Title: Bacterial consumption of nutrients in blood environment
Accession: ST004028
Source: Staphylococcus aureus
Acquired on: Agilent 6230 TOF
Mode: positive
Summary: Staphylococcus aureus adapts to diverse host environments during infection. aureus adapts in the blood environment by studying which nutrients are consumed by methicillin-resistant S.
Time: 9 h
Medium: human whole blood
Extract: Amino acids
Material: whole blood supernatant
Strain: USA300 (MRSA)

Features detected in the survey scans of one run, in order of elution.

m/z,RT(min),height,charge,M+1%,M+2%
175.027,15.34,1.2e4,-,-,-
250.107,15.34,9.1e3,-,-,-
295.154,15.36,3.0e4,-,-,-
295.208,15.36,1.8e4,-,-,-
351.183,15.36,8.6e3,-,-,-
279.145,15.38,1.4e4,-,-,-
249.185,15.38,1.3e4,-,-,-
249.108,15.38,1.3e4,-,-,-
233.086,15.38,1.1e4,-,-,-
266.150,15.38,8.6e3,-,-,-
399.247,15.38,8.1e3,-,-,-
323.181,15.38,8.0e3,-,-,-
205.060,15.39,1.3e4,-,-,-
213.103,15.39,1.1e4,-,-,-
309.143,15.39,1.0e4,-,-,-
204.029,15.39,6.8e3,-,-,-
279.211,15.41,7.4e3,-,-,-
281.162,15.43,1.1e4,-,-,-
191.062,15.43,7.9e3,-,-,-
238.115,15.44,1.0e4,-,-,-
280.170,15.46,7.8e3,-,-,-
296.161,15.46,6.6e3,-,-,-
293.145,15.53,1.7e4,-,-,-
170.076,15.53,9.1e3,-,-,-
399.242,15.53,7.0e3,-,-,-
127.047,15.54,2.9e4,-,-,-
171.087,15.54,1.3e4,-,-,-
233.088,15.54,1.0e4,-,-,-
84.995,15.56,1.2e4,-,-,-
249.100,15.56,1.2e4,-,-,-
277.137,15.56,7.9e3,-,-,-
272.091,15.56,7.9e3,-,-,-
291.108,15.56,6.8e3,-,-,-
287.089,15.58,6.8e3,-,-,-
62.025,15.59,7.9e3,-,-,-
215.114,15.61,1.7e4,-,-,-
216.079,15.63,7.6e3,-,-,-
291.101,15.64,7.4e3,-,-,-
200.029,15.66,1.3e4,-,-,-
192.061,15.66,1.2e4,-,-,-
188.058,15.66,1.1e4,-,-,-
205.058,15.68,1.5e4,-,-,-
262.093,15.68,1.1e4,-,-,-
171.077,15.68,1.1e4,-,-,-
199.130,15.68,7.5e3,-,-,-
132.074,15.69,3.0e4,-,-,-
248.091,15.69,1.4e4,-,-,-
313.995,15.69,1.2e4,-,-,-
273.084,15.69,8.5e3,-,-,-
215.109,15.71,1.7e4,-,-,-
252.987,15.71,1.2e4,-,-,-
272.966,15.71,9.0e3,-,-,-
246.064,15.73,2.1e4,-,-,-
223.094,15.73,1.3e4,-,-,-
188.055,15.73,1.2e4,-,-,-
315.029,15.73,1.1e4,-,-,-
369.064,15.73,9.8e3,-,-,-
179.541,15.73,8.9e3,-,-,-
362.981,15.73,7.2e3,-,-,-
127.068,15.74,3.1e4,-,-,-
228.098,15.74,2.7e4,-,-,-
322.190,15.74,1.8e4,-,-,-
237.104,15.74,1.5e4,-,-,-
272.089,15.74,1.1e4,-,-,-
176.042,15.74,9.6e3,-,-,-
345.014,15.74,6.8e3,-,-,-
199.023,15.76,2.9e4,-,-,-
76.034,15.76,1.7e4,-,-,-
378.951,15.76,1.5e4,-,-,-
56.975,15.76,1.3e4,-,-,-
307.126,15.76,1.0e4,-,-,-
171.073,15.76,1.0e4,-,-,-
276.083,15.76,9.1e3,-,-,-
208.560,15.76,8.9e3,-,-,-
133.559,15.76,8.3e3,-,-,-
67.522,15.76,7.3e3,-,-,-
147.005,15.76,7.3e3,-,-,-
293.043,15.76,7.0e3,-,-,-
115.552,15.76,7.0e3,-,-,-
191.546,15.76,6.7e3,-,-,-
231.108,15.78,3.7e4,-,-,-
203.061,15.78,1.9e4,-,-,-
285.095,15.78,1.1e4,-,-,-
302.970,15.78,1.0e4,-,-,-
235.136,15.78,8.9e3,-,-,-
172.087,15.78,8.8e3,-,-,-
271.096,15.79,1.5e4,-,-,-
172.030,15.79,1.4e4,-,-,-
74.527,15.79,1.2e4,-,-,-
149.579,15.79,1.1e4,-,-,-
305.116,15.79,1.1e4,-,-,-
142.074,15.79,9.1e3,-,-,-
216.073,15.79,8.5e3,-,-,-
108.106,15.79,8.0e3,-,-,-
150.572,15.79,6.7e3,-,-,-
175.030,15.81,1.2e4,-,-,-
285.089,15.81,9.9e3,-,-,-
189.059,15.81,8.1e3,-,-,-
322.184,15.83,1.6e4,-,-,-
210.103,15.84,2.0e4,-,-,-
